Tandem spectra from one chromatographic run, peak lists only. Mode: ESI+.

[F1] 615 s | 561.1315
m=80.9468 h=125; m=223.0674 h=98; m=258.8976 h=103; m=265.9246 h=116; m=307.2349 h=103; m=315.9461 h=112; m=325.8623 h=103; m=369.0992 h=116;
m=373.1051 h=134; m=374.0998 h=103; m=377.1750 h=138; m=391.7182 h=107; m=417.1940 h=107; m=467.1279 h=103; m=525.9370 h=112; m=559.0700 h=272;
m=559.1359 h=999; m=561.1283 h=758

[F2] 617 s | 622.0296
m=117.0961 h=133; m=125.9949 h=94; m=188.9779 h=101; m=204.1590 h=101; m=219.0319 h=105; m=245.9389 h=160; m=284.1064 h=101; m=345.2748 h=137;
m=357.8613 h=101; m=375.2674 h=152; m=477.9847 h=129; m=540.0078 h=113; m=558.0194 h=117; m=558.6520 h=98; m=619.3171 h=105; m=619.4070 h=152;
m=620.3353 h=105; m=622.0261 h=999

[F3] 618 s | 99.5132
m=87.0038 h=106; m=88.0026 h=57; m=97.0101 h=999; m=98.0066 h=285

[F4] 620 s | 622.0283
m=140.9731 h=49; m=188.1216 h=75; m=228.0832 h=52; m=247.9329 h=80; m=276.9824 h=54; m=279.2859 h=56; m=307.8433 h=99; m=351.9708 h=56;
m=418.6909 h=43; m=445.0981 h=43; m=454.1491 h=54; m=470.2644 h=49; m=525.7742 h=43; m=540.0142 h=105; m=558.0090 h=50; m=596.6973 h=50;
m=619.3209 h=49; m=622.0311 h=999

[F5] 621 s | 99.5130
m=74.9369 h=148; m=78.9984 h=185; m=86.9944 h=142; m=87.9941 h=191; m=96.0125 h=333; m=97.0097 h=999; m=97.0281 h=142; m=97.0914 h=86

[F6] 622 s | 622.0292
m=153.0931 h=49; m=215.0652 h=54; m=219.0616 h=46; m=231.2245 h=51; m=234.1352 h=47; m=252.1642 h=43; m=277.9348 h=52; m=281.7918 h=43;
m=353.0632 h=54; m=359.2396 h=43; m=381.2977 h=244; m=452.9728 h=46; m=476.0015 h=74; m=477.9888 h=115; m=540.0049 h=75; m=555.2845 h=62;
m=593.1271 h=44; m=622.0263 h=999

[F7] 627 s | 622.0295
m=229.0502 h=66; m=267.9356 h=89; m=289.9443 h=77; m=317.0137 h=75; m=324.0893 h=61; m=329.9541 h=101; m=381.2846 h=115; m=387.7542 h=91;
m=393.9697 h=134; m=412.7927 h=66; m=414.9615 h=61; m=419.9115 h=68; m=455.9920 h=84; m=540.4923 h=68; m=544.1921 h=63; m=558.0170 h=68;
m=619.3601 h=66; m=622.0315 h=999

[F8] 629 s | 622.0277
m=162.9072 h=80; m=218.1291 h=62; m=224.1520 h=72; m=244.9300 h=67; m=274.9426 h=70; m=284.8467 h=91; m=289.9444 h=104; m=351.9565 h=88;
m=450.7816 h=72; m=462.7885 h=64; m=477.9678 h=91; m=489.4154 h=104; m=519.2265 h=64; m=520.0370 h=88; m=530.6691 h=78; m=539.9684 h=80;
m=582.7592 h=64; m=622.0280 h=999

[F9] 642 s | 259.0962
m=117.9578 h=83; m=139.9891 h=87; m=205.0531 h=124; m=207.8790 h=72; m=228.9843 h=64; m=229.0533 h=136; m=229.1015 h=151; m=230.0460 h=72;
m=243.0686 h=143; m=243.1019 h=83; m=244.0727 h=68; m=252.9044 h=136; m=252.9333 h=64; m=253.9061 h=117; m=256.8869 h=98; m=257.1653 h=68;
m=257.2474 h=75; m=259.0940 h=999

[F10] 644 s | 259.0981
m=115.9671 h=129; m=117.9625 h=223; m=133.9708 h=104; m=135.9707 h=99; m=145.9589 h=89; m=202.0281 h=129; m=207.8897 h=94; m=215.0589 h=143;
m=216.9944 h=94; m=217.0457 h=89; m=227.0690 h=104; m=229.0504 h=415; m=234.8910 h=129; m=243.0655 h=109; m=251.9143 h=173; m=252.9047 h=94;
m=256.8890 h=114; m=259.0944 h=999

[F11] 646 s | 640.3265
m=121.0329 h=201; m=150.0582 h=87; m=166.0513 h=837; m=167.0557 h=85; m=174.0027 h=66; m=175.0394 h=380; m=184.8895 h=100; m=203.0709 h=395;
m=234.1104 h=83; m=245.0847 h=85; m=322.1180 h=77; m=328.1898 h=286; m=344.0349 h=68; m=371.0298 h=64; m=396.2537 h=984; m=397.2545 h=190;
m=550.8209 h=64; m=640.3298 h=999

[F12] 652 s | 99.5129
m=74.9374 h=172; m=76.9355 h=158; m=88.0053 h=374; m=90.9361 h=129; m=96.0092 h=194; m=97.0109 h=999

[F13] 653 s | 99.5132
m=88.0025 h=73; m=96.0117 h=127; m=97.0113 h=999; m=98.0088 h=112

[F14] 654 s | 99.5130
m=74.9380 h=140; m=79.0002 h=118; m=88.0055 h=148; m=89.0015 h=384; m=90.0027 h=79; m=97.0099 h=999; m=97.0323 h=166

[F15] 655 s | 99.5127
m=88.0046 h=301; m=92.9484 h=188; m=97.0092 h=999; m=98.0085 h=290

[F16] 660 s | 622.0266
m=150.1068 h=60; m=191.9562 h=51; m=247.9303 h=51; m=267.9182 h=51; m=270.9225 h=57; m=279.0338 h=60; m=289.9522 h=81; m=308.9999 h=55;
m=316.9377 h=87; m=351.9556 h=66; m=488.8677 h=49; m=492.7144 h=57; m=514.9878 h=49; m=540.0084 h=96; m=587.3254 h=70; m=619.1029 h=49;
m=619.3729 h=60; m=622.0295 h=999

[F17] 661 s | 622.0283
m=156.9859 h=56; m=184.8935 h=50; m=214.0950 h=58; m=229.9230 h=58; m=242.0372 h=64; m=248.9090 h=54; m=301.8612 h=56; m=330.2219 h=66;
m=331.9623 h=93; m=440.9533 h=60; m=475.9946 h=77; m=480.9746 h=50; m=540.0189 h=56; m=598.4185 h=91; m=602.0307 h=60; m=619.1110 h=168;
m=620.0972 h=152; m=622.0301 h=999

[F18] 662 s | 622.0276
m=89.0646 h=85; m=90.9794 h=63; m=117.9556 h=54; m=125.9924 h=66; m=190.9030 h=58; m=204.9789 h=100; m=213.0560 h=54; m=226.9775 h=66;
m=245.9410 h=112; m=250.9034 h=68; m=263.9531 h=63; m=331.9540 h=110; m=477.9892 h=93; m=540.0106 h=58; m=555.6186 h=56; m=557.6407 h=61;
m=620.4065 h=100; m=622.0347 h=999

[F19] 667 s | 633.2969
m=223.0648 h=182; m=225.0484 h=105; m=250.1569 h=163; m=299.0585 h=104; m=301.0605 h=120; m=310.1075 h=461; m=338.1036 h=677; m=339.1045 h=140;
m=355.0695 h=89; m=356.0706 h=92; m=357.0701 h=209; m=371.1020 h=222; m=372.1005 h=149; m=373.1016 h=406; m=374.1025 h=105; m=587.2526 h=585;
m=588.2560 h=236; m=633.2991 h=999

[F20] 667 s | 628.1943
m=223.0652 h=560; m=224.0624 h=126; m=225.0447 h=601; m=267.0010 h=122; m=281.0516 h=110; m=285.0099 h=439; m=286.0073 h=129; m=297.0828 h=194;
m=299.0617 h=531; m=300.0619 h=143; m=355.0714 h=873; m=356.0712 h=272; m=357.0667 h=114; m=359.0275 h=248; m=371.1028 h=999; m=372.1040 h=509;
m=373.0946 h=181; m=445.1189 h=305

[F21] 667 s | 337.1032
m=91.0625 h=123; m=163.1435 h=80; m=167.0567 h=70; m=184.0270 h=73; m=198.8822 h=80; m=203.0245 h=77; m=218.8745 h=93; m=226.0405 h=63;
m=247.9762 h=90; m=261.0260 h=67; m=269.9711 h=87; m=298.0323 h=80; m=298.3101 h=996; m=299.3288 h=93; m=310.8658 h=97; m=313.9580 h=97;
m=327.0406 h=87; m=337.1049 h=999

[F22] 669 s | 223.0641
m=136.0851 h=63; m=156.9908 h=94; m=161.9643 h=54; m=163.1178 h=85; m=163.1563 h=54; m=166.9827 h=63; m=179.9828 h=48; m=182.9589 h=87;
m=191.0051 h=266; m=200.9736 h=305; m=204.1378 h=63; m=207.0337 h=190; m=208.1277 h=69; m=209.0119 h=287; m=210.9285 h=81; m=223.0634 h=999

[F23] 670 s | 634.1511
m=223.0679 h=101; m=224.0701 h=82; m=250.1630 h=116; m=310.1063 h=258; m=311.1087 h=61; m=338.1018 h=289; m=339.1078 h=91; m=357.0719 h=88;
m=372.1036 h=100; m=373.1014 h=119; m=374.0978 h=74; m=375.0949 h=78; m=448.1350 h=69; m=587.2595 h=131; m=588.2536 h=59; m=589.2693 h=238;
m=590.2697 h=67; m=634.1492 h=999

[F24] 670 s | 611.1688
m=223.0646 h=527; m=225.0440 h=98; m=226.0461 h=100; m=285.0095 h=376; m=286.0127 h=120; m=287.0031 h=124; m=297.0827 h=96; m=299.0618 h=192;
m=300.0577 h=102; m=355.0678 h=581; m=356.0720 h=294; m=359.0248 h=92; m=371.1045 h=999; m=372.1037 h=268; m=373.0288 h=92; m=373.0993 h=144;
m=426.8717 h=74; m=445.1248 h=105

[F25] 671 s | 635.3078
m=194.0945 h=85; m=225.0629 h=102; m=236.1485 h=126; m=250.1607 h=390; m=251.1640 h=112; m=309.0913 h=95; m=310.1044 h=364; m=311.1122 h=255;
m=338.1039 h=999; m=339.1043 h=187; m=340.1118 h=162; m=587.2517 h=330; m=588.2565 h=121; m=589.2695 h=669; m=590.2750 h=301; m=633.1474 h=609;
m=633.2955 h=691; m=635.3142 h=434

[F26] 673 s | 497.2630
m=90.9732 h=67; m=105.0458 h=62; m=146.9892 h=116; m=237.0470 h=67; m=237.8820 h=69; m=239.0671 h=69; m=272.9393 h=59; m=336.2582 h=54;
m=344.8061 h=74; m=365.0447 h=82; m=427.7543 h=59; m=429.7421 h=56; m=454.9764 h=90; m=458.6983 h=69; m=472.5356 h=69; m=494.5670 h=113;
m=495.5751 h=77; m=497.2634 h=999

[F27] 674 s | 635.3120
m=194.0976 h=43; m=236.1465 h=45; m=250.1562 h=39; m=251.1647 h=44; m=252.1747 h=285; m=253.1862 h=39; m=310.1086 h=361; m=311.1152 h=58;
m=338.1008 h=429; m=339.1051 h=141; m=340.1154 h=92; m=589.1553 h=39; m=589.2714 h=506; m=590.2712 h=253; m=591.2553 h=46; m=591.2828 h=57;
m=633.2961 h=121; m=635.3100 h=999

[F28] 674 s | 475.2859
m=184.8915 h=91; m=231.0617 h=75; m=243.0643 h=73; m=257.0853 h=123; m=259.1019 h=100; m=260.1073 h=77; m=271.0967 h=139; m=273.1137 h=87;
m=289.1297 h=66; m=297.1213 h=73; m=311.1279 h=73; m=313.1424 h=980; m=314.1475 h=179; m=351.1633 h=83; m=363.1609 h=73; m=419.2119 h=71;
m=419.2429 h=69; m=475.2799 h=999

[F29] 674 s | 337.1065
m=135.9664 h=55; m=168.8646 h=105; m=176.1171 h=110; m=200.8835 h=146; m=254.8971 h=105; m=255.9546 h=100; m=261.1501 h=85; m=262.8956 h=166;
m=288.8776 h=80; m=290.8333 h=100; m=290.9123 h=115; m=298.0672 h=105; m=335.1429 h=85; m=337.1035 h=999

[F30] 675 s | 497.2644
m=74.9376 h=49; m=79.0547 h=41; m=140.0685 h=37; m=156.0665 h=47; m=167.0763 h=37; m=223.9663 h=36; m=234.8732 h=34; m=239.8299 h=50;
m=273.0572 h=37; m=336.0943 h=42; m=351.7122 h=34; m=355.3284 h=62; m=368.8121 h=37; m=425.7040 h=41; m=433.7598 h=47; m=434.7418 h=44;
m=442.6614 h=54; m=497.2652 h=999

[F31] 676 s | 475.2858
m=121.0884 h=84; m=122.1028 h=125; m=135.9714 h=87; m=180.9246 h=72; m=187.0387 h=87; m=204.0358 h=78; m=221.9015 h=87; m=225.8707 h=75;
m=243.1035 h=90; m=257.0841 h=139; m=257.1174 h=78; m=259.1009 h=272; m=271.0972 h=78; m=313.1437 h=999; m=352.0387 h=81; m=396.4509 h=84;
m=419.3226 h=84; m=475.2834 h=984

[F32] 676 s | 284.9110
m=107.0827 h=186; m=116.9708 h=287; m=179.0053 h=178; m=210.8838 h=380; m=226.8960 h=217; m=228.9000 h=279; m=229.0783 h=256; m=233.8973 h=372;
m=241.2789 h=232; m=243.8845 h=395; m=245.8939 h=170; m=249.9495 h=170; m=258.8902 h=271; m=261.8467 h=178; m=261.8916 h=759; m=262.8851 h=256;
m=279.9111 h=999; m=281.9009 h=395

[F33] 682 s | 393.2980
m=149.0243 h=110; m=173.1344 h=65; m=174.0078 h=206; m=216.0357 h=95; m=224.1193 h=135; m=234.8829 h=110; m=267.2647 h=100; m=269.2810 h=80;
m=304.7729 h=115; m=305.7688 h=95; m=314.7977 h=141; m=321.3126 h=90; m=334.7221 h=100; m=349.8362 h=130; m=353.2224 h=176; m=366.7897 h=65;
m=374.9075 h=90; m=393.2986 h=999

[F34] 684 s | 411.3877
m=83.0901 h=96; m=96.0894 h=65; m=109.0625 h=74; m=109.1030 h=999; m=110.1006 h=85; m=127.1101 h=153; m=135.9680 h=65; m=145.0341 h=59;
m=155.1609 h=54; m=177.0737 h=74; m=189.0113 h=68; m=284.8125 h=54; m=345.0934 h=57; m=366.7868 h=62; m=366.8239 h=62; m=393.3690 h=110;
m=402.7515 h=68; m=409.3530 h=48

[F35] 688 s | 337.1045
m=83.0840 h=102; m=111.1144 h=77; m=135.1240 h=146; m=139.1067 h=62; m=164.0220 h=102; m=165.1648 h=73; m=252.2419 h=51; m=254.0402 h=110;
m=278.1402 h=95; m=281.3090 h=88; m=284.0537 h=95; m=296.8779 h=84; m=310.7130 h=95; m=310.9116 h=77; m=321.3185 h=274; m=337.1058 h=999

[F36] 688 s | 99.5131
m=78.9983 h=299; m=97.0104 h=999; m=98.0091 h=171

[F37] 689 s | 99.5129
m=88.0057 h=401; m=89.9384 h=161; m=97.0083 h=999

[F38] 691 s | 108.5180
m=88.0055 h=579; m=98.0131 h=999; m=100.0136 h=543

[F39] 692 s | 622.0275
m=140.0709 h=57; m=177.0555 h=145; m=248.9793 h=64; m=270.7867 h=51; m=275.1643 h=74; m=284.8192 h=91; m=366.1130 h=49; m=370.7022 h=53;
m=393.9876 h=96; m=482.7666 h=53; m=513.3923 h=51; m=531.6841 h=57; m=554.7313 h=49; m=556.5851 h=60; m=558.6320 h=53; m=583.4003 h=49;
m=619.3825 h=96; m=622.0303 h=999

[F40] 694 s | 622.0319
m=106.0320 h=57; m=147.0428 h=90; m=184.8882 h=90; m=271.1971 h=69; m=282.1879 h=92; m=297.2141 h=65; m=324.9688 h=61; m=351.9573 h=61;
m=370.7484 h=69; m=455.9831 h=57; m=542.6536 h=65; m=565.2696 h=73; m=574.0303 h=61; m=599.6157 h=69; m=600.9547 h=61; m=619.0939 h=61;
m=620.3818 h=59; m=622.0270 h=999

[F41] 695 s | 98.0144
m=88.0038 h=999; m=92.9490 h=848; m=98.0145 h=363

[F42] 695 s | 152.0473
m=110.0708 h=103; m=124.0901 h=121; m=135.9264 h=86; m=149.0739 h=134; m=152.0478 h=999

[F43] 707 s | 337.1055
m=88.0727 h=111; m=121.1025 h=49; m=196.1668 h=42; m=200.8671 h=55; m=204.9157 h=81; m=209.1126 h=49; m=224.8819 h=59; m=252.1123 h=98;
m=270.8376 h=85; m=321.3158 h=59; m=329.8439 h=46; m=335.2013 h=75; m=337.1043 h=999

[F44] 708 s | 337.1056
m=83.0891 h=43; m=119.0265 h=38; m=123.1170 h=46; m=135.1175 h=56; m=160.9179 h=62; m=178.0757 h=59; m=187.9903 h=32; m=191.0710 h=51;
m=221.8869 h=59; m=224.1153 h=46; m=274.2615 h=62; m=280.0520 h=81; m=288.9888 h=30; m=298.0973 h=59; m=317.2556 h=46; m=335.1689 h=113;
m=337.1054 h=999

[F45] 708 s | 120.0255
m=78.9301 h=792; m=109.8711 h=586; m=114.9829 h=999

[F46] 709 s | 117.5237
m=94.9429 h=916; m=112.9548 h=999

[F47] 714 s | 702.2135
m=149.0432 h=139; m=223.0641 h=367; m=225.0421 h=376; m=285.0102 h=361; m=297.0786 h=221; m=299.0622 h=423; m=301.0626 h=154; m=355.0695 h=708;
m=356.0700 h=201; m=359.0274 h=257; m=371.1001 h=999; m=372.0974 h=247; m=373.0964 h=204; m=429.0897 h=258; m=445.1225 h=431; m=446.1151 h=212;
m=447.1128 h=143; m=702.2101 h=175

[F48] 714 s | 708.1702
m=223.0660 h=91; m=224.0685 h=43; m=225.0630 h=82; m=286.0229 h=40; m=287.0107 h=85; m=299.0623 h=122; m=300.0602 h=63; m=301.0591 h=64;
m=355.0739 h=63; m=356.0684 h=65; m=358.0695 h=72; m=359.0311 h=45; m=360.0310 h=67; m=373.1044 h=50; m=374.0889 h=71; m=375.0954 h=60;
m=432.0969 h=41; m=708.1736 h=999

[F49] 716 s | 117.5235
m=75.9331 h=588; m=94.9428 h=999; m=98.9515 h=529

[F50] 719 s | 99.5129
m=88.0036 h=233; m=89.9950 h=253; m=97.0100 h=999; m=98.0119 h=579

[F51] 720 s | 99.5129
m=76.9291 h=188; m=78.9972 h=169; m=80.9399 h=188; m=88.0061 h=214; m=97.0093 h=999; m=98.0081 h=396

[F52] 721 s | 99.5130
m=88.5061 h=96; m=97.0100 h=807; m=97.5119 h=89; m=99.5130 h=999

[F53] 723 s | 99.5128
m=74.9435 h=146; m=78.9984 h=234; m=88.0014 h=66; m=97.0100 h=999; m=97.1093 h=150

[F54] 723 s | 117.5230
m=106.5151 h=948; m=108.5145 h=999

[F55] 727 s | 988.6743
m=129.0568 h=62; m=144.0653 h=35; m=147.0683 h=77; m=154.0563 h=30; m=186.0756 h=129; m=198.0755 h=227; m=199.0782 h=33; m=228.0834 h=97;
m=246.0992 h=105; m=247.1029 h=33; m=264.0702 h=30; m=264.1081 h=999; m=265.1087 h=154; m=410.1654 h=632; m=411.1666 h=215; m=412.1821 h=36;
m=842.6062 h=48; m=988.6673 h=71

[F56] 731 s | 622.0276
m=162.1314 h=68; m=203.0900 h=49; m=215.8746 h=49; m=245.9385 h=48; m=246.9096 h=55; m=247.9304 h=86; m=250.0510 h=49; m=267.9457 h=63;
m=269.9330 h=57; m=274.9294 h=61; m=336.9360 h=48; m=347.9681 h=67; m=357.2799 h=53; m=393.9720 h=63; m=476.9831 h=48; m=558.0068 h=80;
m=595.3970 h=61; m=622.0293 h=999

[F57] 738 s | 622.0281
m=123.0026 h=81; m=123.0960 h=91; m=185.9454 h=83; m=190.9021 h=191; m=227.9592 h=83; m=289.9436 h=196; m=306.8531 h=78; m=331.9529 h=102;
m=351.0212 h=86; m=413.7751 h=83; m=436.0039 h=107; m=440.5396 h=75; m=533.6736 h=78; m=540.0051 h=124; m=554.6425 h=75; m=619.1166 h=637;
m=620.1191 h=169; m=622.0309 h=999

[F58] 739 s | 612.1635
m=223.0643 h=676; m=224.0638 h=126; m=225.0425 h=458; m=226.0419 h=110; m=281.0514 h=123; m=285.0075 h=141; m=297.0826 h=708; m=298.0851 h=265;
m=299.0624 h=999; m=300.0605 h=214; m=355.0709 h=517; m=356.0701 h=222; m=357.0685 h=110; m=371.1010 h=330; m=372.1023 h=139; m=373.0827 h=235;
m=597.1234 h=94; m=612.1616 h=182

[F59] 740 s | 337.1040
m=90.9832 h=79; m=109.1026 h=63; m=113.0453 h=57; m=121.1027 h=88; m=194.0896 h=44; m=204.8876 h=82; m=206.0802 h=91; m=208.8602 h=66;
m=224.8862 h=50; m=314.7344 h=54; m=321.3188 h=38; m=329.9692 h=107; m=337.1031 h=999

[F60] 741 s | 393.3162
m=90.9784 h=191; m=124.0868 h=96; m=157.0634 h=131; m=169.1035 h=68; m=180.1854 h=84; m=184.8839 h=72; m=190.9041 h=80; m=199.1151 h=123;
m=209.0064 h=135; m=242.1175 h=76; m=249.1516 h=100; m=251.1575 h=139; m=268.1863 h=538; m=269.1801 h=80; m=295.1006 h=76; m=378.8148 h=88;
m=391.3078 h=139; m=393.3142 h=999

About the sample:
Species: Citrus sinensis
MS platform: maXis 4G
Preparation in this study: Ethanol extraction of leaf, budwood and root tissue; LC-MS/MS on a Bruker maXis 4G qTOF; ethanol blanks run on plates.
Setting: orchard grove
Health: Survivor
Strain: Ruby Red scion
Extract: ethanol
Genotype: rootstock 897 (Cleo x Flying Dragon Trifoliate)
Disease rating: 2
Material: Roots
Data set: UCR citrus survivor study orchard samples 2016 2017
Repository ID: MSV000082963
